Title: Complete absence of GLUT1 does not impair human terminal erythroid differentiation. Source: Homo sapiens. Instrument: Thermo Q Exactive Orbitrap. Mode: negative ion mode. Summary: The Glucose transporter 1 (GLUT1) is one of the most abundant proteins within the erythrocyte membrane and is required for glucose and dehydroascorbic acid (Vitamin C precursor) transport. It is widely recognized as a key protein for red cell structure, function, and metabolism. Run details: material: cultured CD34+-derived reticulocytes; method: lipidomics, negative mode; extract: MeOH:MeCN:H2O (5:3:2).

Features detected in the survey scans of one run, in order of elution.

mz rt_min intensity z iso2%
160.892 1.55 2.3e4 - -
210.124 1.55 1.9e4 - -
162.939 1.55 1.7e4 - -
242.005 1.55 1.4e4 - -
293.143 1.56 4.9e4 - -
380.281 1.56 4.1e4 - -
325.119 1.56 3.9e4 - -
316.979 1.56 2.0e4 - -
253.181 1.56 2.0e4 - -
255.160 1.56 1.0e4 - -
267.114 1.57 8.3e4 1 -
381.228 1.57 2.6e4 - -
794.383 1.57 1.3e4 - -
293.212 1.57 2.8e4 - -
283.029 1.57 2.3e4 - -
257.151 1.57 1.7e4 - -
505.988 1.57 1.6e4 - -
978.171 1.57 1.4e4 - -
549.307 1.58 1.2e5 1 -
191.983 1.58 1.0e5 - -
209.154 1.58 8.4e4 - -
299.223 1.58 6.4e4 - -
197.093 1.58 3.6e4 - -
395.244 1.58 2.9e4 - -
170.081 1.58 2.2e4 - -
307.192 1.58 2.0e4 - -
270.208 1.58 1.9e4 - -
182.074 1.58 1.4e4 - -
223.108 1.58 1.4e4 - -
284.161 1.58 1.2e4 - -
327.192 1.58 1.1e4 - -
201.149 1.58 9.6e3 - -
217.013 1.58 9.5e3 - -
177.066 1.58 8.9e3 - -
142.050 1.59 1.5e4 - -
133.039 1.59 1.5e4 - -
237.124 1.59 1.1e4 - -
173.092 1.59 9.3e3 - -
559.328 1.59 3.9e4 - -
255.135 1.59 2.4e4 - -
253.143 1.59 2.2e4 - -
141.054 1.59 1.9e4 - -
1028.157 1.59 1.6e4 - -
359.015 1.59 1.5e4 - -
373.045 1.59 1.5e4 - -
327.218 1.59 1.2e4 - -
477.213 1.59 1.2e4 - -
273.135 1.59 1.1e4 - -
793.381 1.60 2.9e4 - -
417.073 1.60 2.6e4 - -
271.192 1.60 2.4e4 - -
169.122 1.60 2.0e4 - -
320.223 1.60 1.9e4 - -
206.093 1.60 1.6e4 - -
145.097 1.60 1.4e4 - -
216.992 1.60 1.1e4 - -
238.156 1.60 1.0e4 - -
291.197 1.60 1.0e5 1 -
469.244 1.60 9.2e4 1 -
472.219 1.60 5.0e4 - -
161.071 1.60 1.6e4 - -
409.223 1.60 1.3e4 - -
170.832 1.60 9.3e3 - -
895.155 1.60 8.2e3 - -
513.307 1.61 4.8e4 - -
393.228 1.61 1.5e4 - -
346.177 1.62 5.2e4 - -
295.137 1.62 3.2e4 - -
271.941 1.62 2.4e4 - -
173.881 1.62 1.6e4 - -
157.050 1.62 1.3e4 - -
250.119 1.62 1.3e4 - -
277.215 1.62 9.8e3 - -
392.977 1.63 5.1e4 - -
279.160 1.63 1.4e4 - -
278.171 1.63 1.3e4 - -
235.961 1.63 1.2e4 - -
223.082 1.63 1.2e4 - -
257.140 1.63 1.1e4 - -
275.166 1.63 1.6e5 1 -
418.973 1.63 7.3e4 - -
462.963 1.63 3.8e4 - -
345.207 1.63 2.1e4 - -
201.076 1.63 1.2e4 - -
151.039 1.63 1.1e4 - -
169.061 1.63 1.1e4 - -
178.087 1.63 1.1e4 - -
300.166 1.63 9.7e3 - -
283.155 1.64 3.3e4 - -
490.229 1.64 2.0e4 - -
876.146 1.64 1.7e4 - -
134.035 1.64 1.2e4 - -
243.124 1.64 1.2e4 - -
205.098 1.64 1.2e4 - -
207.138 1.65 6.4e4 - -
427.234 1.65 5.8e4 1 -
487.255 1.65 5.0e4 - -
208.950 1.65 4.1e4 - -
175.962 1.65 1.3e4 - -
277.168 1.65 7.7e4 - -
